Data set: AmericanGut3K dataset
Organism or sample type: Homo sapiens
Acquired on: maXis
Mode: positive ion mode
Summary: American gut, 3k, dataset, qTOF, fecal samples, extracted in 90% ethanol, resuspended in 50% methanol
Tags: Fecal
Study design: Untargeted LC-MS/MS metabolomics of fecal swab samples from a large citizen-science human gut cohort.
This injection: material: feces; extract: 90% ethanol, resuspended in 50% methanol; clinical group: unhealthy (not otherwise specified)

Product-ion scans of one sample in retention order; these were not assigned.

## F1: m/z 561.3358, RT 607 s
-----
[559.3817, 100%]
[515.3373, 14%]
[559.5237, 10%]
[122.1030, 6%]
[280.2747, 6%]
[87.0427, 6%]
[327.3313, 6%]
[124.0890, 5%]
[307.1808, 5%]
[516.3181, 5%]
[201.1697, 5%]
[558.3628, 5%]
[175.1355, 4%]
[315.1016, 4%]
[130.0603, 4%]
[469.3332, 4%]
[559.1791, 4%]
[558.4880, 4%]
[559.4543, 4%]
[365.3055, 3%]
[168.0796, 3%]
[445.2069, 3%]
[464.2407, 3%]
[474.2846, 3%]
-----

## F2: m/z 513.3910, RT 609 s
-----
[513.3981, 100%]
[147.0385, 23%]
[217.0876, 13%]
[510.5009, 12%]
[133.0226, 10%]
[98.9852, 9%]
[283.2849, 8%]
[412.2568, 8%]
[252.0146, 8%]
[427.2634, 8%]
[256.2639, 7%]
[210.0320, 7%]
[469.3069, 6%]
-----

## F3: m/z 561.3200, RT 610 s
-----
[561.3216, 100%]
[559.3872, 82%]
[558.3721, 11%]
[505.2781, 9%]
[559.5252, 9%]
[99.1184, 9%]
[266.2829, 8%]
[515.3234, 7%]
[284.2980, 6%]
[308.2966, 6%]
[404.3292, 6%]
[439.2349, 6%]
[124.0895, 6%]
[457.2397, 6%]
[285.1273, 5%]
[200.1446, 5%]
[204.1324, 5%]
[516.3260, 5%]
[555.1061, 5%]
[503.2944, 4%]
[427.2642, 4%]
[310.3069, 4%]
[280.2683, 4%]
-----

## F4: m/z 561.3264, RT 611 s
-----
[561.3262, 100%]
[559.3809, 56%]
[559.5120, 15%]
[515.3264, 10%]
[516.3202, 8%]
[81.0058, 6%]
[469.3164, 6%]
[282.2831, 5%]
[226.1137, 5%]
[169.1046, 5%]
[252.2698, 5%]
[310.3172, 4%]
[522.2382, 4%]
[117.0916, 4%]
[167.0675, 4%]
[559.4590, 3%]
[309.0485, 3%]
[503.3218, 3%]
[357.1829, 3%]
[251.1759, 3%]
[559.1752, 3%]
[459.2851, 2%]
-----

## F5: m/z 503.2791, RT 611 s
-----
[503.2834, 100%]
[399.2359, 9%]
[457.2906, 7%]
[258.1890, 6%]
[501.3439, 6%]
[501.2998, 4%]
[353.2294, 4%]
[457.1802, 4%]
[500.4951, 3%]
-----

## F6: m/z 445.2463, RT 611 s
-----
[445.2425, 100%]
[400.2401, 19%]
[399.2328, 14%]
[443.3105, 12%]
[91.0563, 9%]
[238.2218, 5%]
[313.1931, 5%]
[371.2263, 4%]
-----

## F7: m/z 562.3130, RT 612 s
-----
[559.3831, 100%]
[560.3877, 53%]
[559.4659, 23%]
[515.3120, 19%]
[560.5258, 13%]
[559.5239, 12%]
[469.3200, 11%]
[509.3616, 9%]
[419.2283, 8%]
[457.2801, 8%]
[560.4801, 7%]
[560.0593, 7%]
[547.5189, 5%]
-----

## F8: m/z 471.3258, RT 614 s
-----
[471.3280, 100%]
[468.4643, 7%]
[431.3484, 6%]
[469.3040, 6%]
[419.2173, 5%]
-----

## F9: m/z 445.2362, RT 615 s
-----
[445.2400, 100%]
[443.2986, 21%]
[399.2257, 20%]
[341.1862, 6%]
[400.2369, 5%]
[442.4438, 4%]
-----

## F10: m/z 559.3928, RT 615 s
-----
[559.3881, 100%]
[515.3200, 28%]
[87.0443, 22%]
[270.3221, 16%]
[557.3640, 14%]
[542.2335, 12%]
[203.1286, 9%]
[556.4160, 9%]
[204.1236, 9%]
[354.8289, 9%]
[165.0910, 9%]
[457.2803, 9%]
[309.2532, 8%]
[401.2346, 8%]
[556.3645, 6%]
-----

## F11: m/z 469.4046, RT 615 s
-----
[466.5412, 100%]
[469.4079, 76%]
[467.5641, 54%]
[467.5386, 43%]
[125.0584, 30%]
[321.3330, 27%]
[467.2328, 24%]
[321.9532, 22%]
[87.0456, 21%]
[467.3851, 21%]
[270.1165, 21%]
-----

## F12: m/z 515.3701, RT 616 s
-----
[401.4199, 100%]
[133.0228, 83%]
[513.3794, 80%]
[117.0751, 78%]
[465.9708, 68%]
[512.5027, 63%]
[231.2121, 61%]
[289.2586, 54%]
[285.2822, 44%]
[457.3347, 41%]
-----

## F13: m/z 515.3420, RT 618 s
-----
[512.5482, 100%]
[513.5159, 86%]
[267.9892, 84%]
[376.9772, 84%]
[231.7664, 78%]
[513.4084, 78%]
[439.3540, 62%]
[217.1414, 54%]
[360.3163, 54%]
-----

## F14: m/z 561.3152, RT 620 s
-----
[561.3231, 100%]
[559.3848, 56%]
[515.3326, 13%]
[516.3318, 7%]
[96.9236, 7%]
[559.5075, 7%]
[486.4537, 6%]
[171.1262, 5%]
[85.0651, 5%]
[504.3135, 5%]
[189.1738, 4%]
[254.2832, 4%]
[197.1573, 4%]
[308.2909, 4%]
[554.2517, 4%]
[263.2407, 3%]
[558.3672, 3%]
[366.4144, 3%]
[480.3351, 3%]
[558.4941, 3%]
[458.2740, 3%]
-----

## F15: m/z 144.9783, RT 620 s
-----
[121.9664, 100%]
[131.9592, 19%]
[121.9395, 6%]
[123.9636, 4%]
[124.1112, 4%]
-----

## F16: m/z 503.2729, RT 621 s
-----
[167.0735, 100%]
[83.0828, 78%]
[501.3358, 75%]
[457.2800, 71%]
[501.3720, 57%]
[168.0739, 53%]
[297.2097, 49%]
[415.2496, 47%]
[416.2350, 47%]
[369.2113, 41%]
[371.0884, 41%]
[378.3138, 39%]
[437.2522, 37%]
-----

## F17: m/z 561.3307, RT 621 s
-----
[561.3280, 100%]
[559.3829, 97%]
[559.5162, 30%]
[559.2982, 11%]
[457.2812, 9%]
[401.4303, 7%]
[515.3124, 7%]
[124.0865, 7%]
[183.1160, 6%]
[179.1513, 6%]
[313.2744, 6%]
[231.2001, 6%]
[245.2316, 6%]
[558.4890, 5%]
[433.4116, 5%]
[469.3110, 5%]
[121.1020, 5%]
[170.1256, 5%]
[170.1510, 5%]
[497.2966, 4%]
[302.9470, 4%]
-----

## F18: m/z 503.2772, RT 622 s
-----
[457.2883, 100%]
[344.1959, 30%]
[227.1546, 28%]
[501.3028, 28%]
[279.3023, 27%]
[342.1271, 26%]
[437.1989, 24%]
[353.2404, 23%]
[501.3458, 23%]
[354.2383, 22%]
[411.0742, 22%]
[400.2431, 19%]
-----

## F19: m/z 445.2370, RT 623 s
-----
[445.2394, 100%]
[443.2988, 21%]
[442.2789, 13%]
[178.0815, 7%]
[443.4422, 7%]
[400.2410, 7%]
[399.2248, 6%]
[341.1857, 5%]
-----

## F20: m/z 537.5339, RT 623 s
-----
[282.2805, 100%]
[537.5389, 54%]
[283.2855, 23%]
[299.3125, 16%]
[145.1068, 11%]
[112.1217, 11%]
[534.3336, 9%]
[256.2639, 8%]
[261.1154, 8%]
[281.3002, 8%]
[254.2537, 8%]
[394.1853, 8%]
[264.8122, 8%]
[271.2715, 7%]
[535.2722, 5%]
-----

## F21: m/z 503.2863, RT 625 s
-----
[503.2837, 100%]
[458.2718, 14%]
[501.3374, 14%]
[457.2773, 11%]
[248.1421, 7%]
[369.2296, 7%]
[437.1800, 7%]
[501.6936, 7%]
[185.1327, 6%]
[399.2369, 6%]
[441.0309, 5%]
[168.0747, 5%]
[331.2051, 5%]
[466.9307, 4%]
-----

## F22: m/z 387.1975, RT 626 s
-----
[387.1992, 100%]
[385.2552, 18%]
[258.2361, 10%]
[322.3163, 6%]
[161.0637, 6%]
[371.2251, 6%]
[341.1920, 6%]
[341.2179, 6%]
[327.1214, 5%]
[299.1390, 4%]
[385.1945, 4%]
-----

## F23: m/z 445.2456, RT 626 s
-----
[445.2394, 100%]
[443.2950, 41%]
[399.2358, 24%]
[442.4494, 13%]
[299.1485, 11%]
[191.0697, 10%]
[135.0839, 7%]
[341.1917, 7%]
[440.1969, 5%]
-----

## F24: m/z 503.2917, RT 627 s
-----
[501.3722, 100%]
[501.3438, 97%]
[457.2715, 73%]
[435.6991, 47%]
[501.5263, 37%]
[238.8820, 36%]
[200.2064, 32%]
[346.2332, 27%]
-----

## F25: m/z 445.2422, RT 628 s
-----
[445.2373, 100%]
[443.3123, 7%]
[206.1305, 6%]
[427.3561, 4%]
[307.2617, 4%]
-----

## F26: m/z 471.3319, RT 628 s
-----
[471.3307, 100%]
[187.0289, 9%]
[353.1557, 8%]
[469.4064, 8%]
[307.1928, 8%]
[467.5207, 8%]
[372.3770, 7%]
[469.2229, 7%]
[401.0915, 7%]
[304.9840, 5%]
-----

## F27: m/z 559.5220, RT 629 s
-----
[559.5181, 100%]
[515.3170, 6%]
[557.5225, 3%]
[313.8402, 3%]
[557.3707, 3%]
[361.9385, 3%]
[87.0442, 3%]
[478.8671, 2%]
[371.9459, 2%]
[490.9571, 2%]
[388.1853, 2%]
[457.2798, 2%]
[529.8653, 2%]
[197.8175, 2%]
[308.2904, 2%]
[319.2098, 2%]
[552.4114, 2%]
[517.3452, 1%]
-----

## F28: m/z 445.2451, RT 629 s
-----
[445.2414, 100%]
[443.3088, 23%]
[399.2281, 21%]
[341.1959, 8%]
[425.3179, 8%]
[442.3604, 6%]
[400.2372, 5%]
[427.3541, 5%]
[231.1329, 4%]
-----

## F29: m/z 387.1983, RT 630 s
-----
[387.1976, 100%]
[385.2615, 42%]
[341.1894, 16%]
[242.1277, 5%]
[283.1452, 5%]
-----

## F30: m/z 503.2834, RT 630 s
-----
[503.2818, 100%]
[457.2841, 16%]
[458.2875, 16%]
[500.3656, 11%]
[175.0373, 9%]
[350.2792, 9%]
[399.2426, 8%]
[415.2297, 5%]
[501.3005, 5%]
[357.1840, 4%]
-----
